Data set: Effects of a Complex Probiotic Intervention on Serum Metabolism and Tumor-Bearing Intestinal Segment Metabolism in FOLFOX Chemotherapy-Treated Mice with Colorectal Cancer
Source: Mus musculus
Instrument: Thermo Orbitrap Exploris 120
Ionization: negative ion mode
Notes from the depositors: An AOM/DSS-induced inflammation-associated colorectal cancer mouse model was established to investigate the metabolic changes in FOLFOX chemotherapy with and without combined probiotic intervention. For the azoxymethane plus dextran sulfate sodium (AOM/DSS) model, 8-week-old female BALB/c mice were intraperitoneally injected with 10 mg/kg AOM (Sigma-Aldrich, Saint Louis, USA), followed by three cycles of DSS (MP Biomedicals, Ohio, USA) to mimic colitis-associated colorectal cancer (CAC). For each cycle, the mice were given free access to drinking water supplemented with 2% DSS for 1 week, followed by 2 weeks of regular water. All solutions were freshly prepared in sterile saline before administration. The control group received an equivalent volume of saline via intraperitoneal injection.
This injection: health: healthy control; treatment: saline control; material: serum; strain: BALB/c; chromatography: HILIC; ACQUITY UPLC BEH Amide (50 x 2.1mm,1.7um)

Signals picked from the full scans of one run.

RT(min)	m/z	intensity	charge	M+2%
0.19	666.057	7.7e6	-	-
0.19	141.016	3.9e6	-	-
0.21	98.949	7.2e7	-	-
0.21	100.946	2.5e7	-	-
0.21	431.735	4.4e6	-	-
0.22	465.303	2.5e9	1	3
0.22	201.022	3.5e8	1	4
0.22	188.985	1.6e8	1	5
0.22	479.318	8.8e7	1	-
0.22	477.302	4.4e7	1	-
0.22	931.611	4.0e7	1	-
0.22	203.001	4.0e7	1	-
0.22	493.333	3.7e7	1	-
0.22	349.001	3.7e7	-	-
0.22	463.287	2.8e7	1	-
0.22	491.318	1.1e7	-	-
0.22	337.037	1.0e7	-	-
0.22	204.980	6.8e6	-	-
0.22	547.305	4.0e6	-	-
0.22	109.029	3.2e6	-	-
0.22	245.011	2.6e6	-	-
0.22	377.068	2.4e6	-	-
0.22	309.173	2.4e6	-	-
0.22	335.022	2.1e6	-	-
0.23	187.006	5.7e8	1	4
0.23	172.991	5.3e8	1	5
0.23	321.042	2.0e8	1	4
0.23	339.198	5.0e7	1	-
0.23	333.006	5.0e7	1	-
0.23	259.081	2.4e7	2	-
0.23	363.016	1.1e7	-	-
0.23	93.034	8.4e6	-	-
0.23	153.018	8.3e6	-	-
0.23	265.147	7.7e6	-	-
0.23	245.047	6.6e6	-	-
0.23	505.333	4.1e6	-	-
0.23	353.032	3.4e6	-	-
0.23	293.015	3.2e6	-	-
0.23	173.990	2.9e6	-	-
0.24	311.167	7.4e7	1	-
0.24	325.183	6.8e7	1	-
0.24	297.151	2.6e7	1	-
0.24	678.311	2.0e7	-	-
0.24	247.027	6.0e6	-	-
0.24	509.327	3.0e6	-	-
0.25	212.001	3.1e9	1	4
0.25	588.464	2.4e7	-	-
0.25	188.001	1.9e7	-	-
0.25	79.957	1.3e7	-	-
0.25	462.965	8.9e6	1	-
0.25	79.955	7.9e6	-	-
0.25	126.904	7.5e6	-	-
0.25	132.045	7.1e6	-	-
0.25	165.040	5.7e6	-	-
0.26	602.444	5.4e7	1	-
0.26	574.448	3.0e7	-	-
0.26	677.533	2.7e7	1	-
0.26	425.162	2.0e7	-	-
0.26	653.298	1.8e7	-	-
0.26	616.459	1.7e7	-	-
0.26	675.517	1.7e7	-	-
0.26	217.017	1.6e7	-	-
0.26	651.518	1.4e7	1	-
0.26	112.985	1.4e7	-	-
0.26	679.547	1.3e7	-	-
0.26	205.159	1.2e7	-	-
0.26	470.067	1.1e7	-	-
0.26	498.099	1.0e7	-	-
0.26	223.027	9.6e6	-	-
0.26	588.428	8.2e6	-	-
0.26	239.058	7.4e6	-	-
0.26	218.996	6.0e6	-	-
0.26	1014.781	4.4e6	-	-
0.26	723.518	3.3e6	-	-
0.26	257.138	2.1e6	-	-
0.27	415.305	7.4e7	-	-
0.27	413.197	1.3e7	-	-
0.27	233.011	4.9e6	-	-
0.27	141.016	3.9e6	-	-
0.29	181.991	6.1e7	-	-
0.29	239.128	5.3e7	-	-
0.29	195.138	3.9e7	-	-
0.29	203.996	3.4e6	-	-
0.29	368.069	3.0e6	-	-
0.30	329.247	9.4e7	-	-
0.30	309.278	6.3e7	-	-
0.30	311.294	2.8e7	-	-
0.30	429.193	1.2e7	-	-
0.30	295.262	6.1e6	-	-
0.31	279.232	1.9e9	1	-
0.31	281.247	1.4e9	1	1
0.31	303.232	7.0e8	1	-
0.31	283.263	7.0e8	1	2
0.31	327.231	5.4e8	-	-
0.31	305.247	7.6e7	-	-
0.31	563.502	5.5e7	1	-
0.31	561.486	5.4e7	1	-
0.31	535.471	4.3e7	1	-
0.31	307.263	4.0e7	-	-
0.31	537.487	4.0e7	-	-
